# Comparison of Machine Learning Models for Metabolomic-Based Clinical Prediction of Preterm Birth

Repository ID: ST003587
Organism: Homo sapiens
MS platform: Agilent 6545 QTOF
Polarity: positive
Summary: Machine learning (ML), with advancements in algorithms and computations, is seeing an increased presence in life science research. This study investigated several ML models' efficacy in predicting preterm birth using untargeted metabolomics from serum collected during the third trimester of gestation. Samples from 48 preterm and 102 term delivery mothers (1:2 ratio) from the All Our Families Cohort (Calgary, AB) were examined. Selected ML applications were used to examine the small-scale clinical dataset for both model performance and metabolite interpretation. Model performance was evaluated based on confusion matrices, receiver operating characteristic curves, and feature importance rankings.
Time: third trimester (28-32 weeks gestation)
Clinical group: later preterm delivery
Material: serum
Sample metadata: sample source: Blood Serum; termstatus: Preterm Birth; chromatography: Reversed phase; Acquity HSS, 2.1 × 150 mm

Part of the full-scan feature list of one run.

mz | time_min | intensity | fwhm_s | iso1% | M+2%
257.175 | 7.86 | 1.7e3 | 4 | 19 | -
247.167 | 7.86 | 6.2e2 | 5 | - | -
244.263 | 7.86 | 4.6e2 | 4 | - | -
389.216 | 7.87 | 2.2e3 | 3 | 18 | 24
214.086 | 7.87 | 1.8e3 | 4 | 35 | -
433.179 | 7.87 | 9.6e2 | 3 | - | -
251.124 | 7.87 | 9.0e2 | 5 | - | -
623.389 | 7.87 | 5.7e2 | 11 | - | -
427.163 | 7.87 | 7.9e2 | 3 | - | -
406.243 | 7.87 | 5.6e2 | 3 | - | -
413.136 | 7.87 | 5.1e2 | 9 | - | -
443.135 | 7.87 | 4.6e2 | 2 | - | -
431.260 | 7.89 | 1.3e3 | 5 | 20 | -
255.167 | 7.89 | 9.8e2 | 4 | - | -
228.268 | 7.90 | 5.7e2 | 7 | - | -
340.284 | 7.90 | 5.1e2 | 5 | - | -
403.265 | 7.91 | 2.8e3 | 11 | 18 | -
447.290 | 7.91 | 2.5e3 | 11 | 21 | -
359.239 | 7.91 | 2.3e3 | 9 | - | -
295.151 | 7.91 | 9.9e2 | 7 | - | -
557.339 | 7.91 | 8.8e2 | 10 | - | -
491.314 | 7.91 | 2.0e3 | 10 | - | -
535.338 | 7.91 | 1.3e3 | 11 | 31 | -
579.363 | 7.91 | 9.3e2 | 11 | - | -
279.192 | 7.91 | 5.3e2 | 12 | - | -
535.827 | 7.91 | 5.3e2 | 11 | - | -
601.365 | 7.91 | 5.1e2 | 12 | - | -
679.422 | 7.91 | 4.8e2 | 10 | - | -
503.318 | 7.92 | 1.2e3 | 9 | 27 | -
513.313 | 7.92 | 1.1e3 | 10 | 54 | -
583.253 | 7.92 | 4.5e2 | 3 | - | -
635.395 | 7.92 | 5.5e2 | 10 | - | -
442.336 | 7.92 | 5.0e2 | 11 | - | -
557.841 | 7.93 | 4.6e2 | 11 | - | -
469.287 | 7.93 | 1.1e3 | 12 | - | -
633.253 | 7.93 | 6.2e2 | 3 | - | -
491.802 | 7.93 | 5.5e2 | 11 | - | -
239.162 | 7.94 | 1.6e3 | 4 | - | -
315.213 | 7.94 | 1.3e3 | 6 | - | -
219.047 | 7.94 | 1.8e3 | 4 | - | -
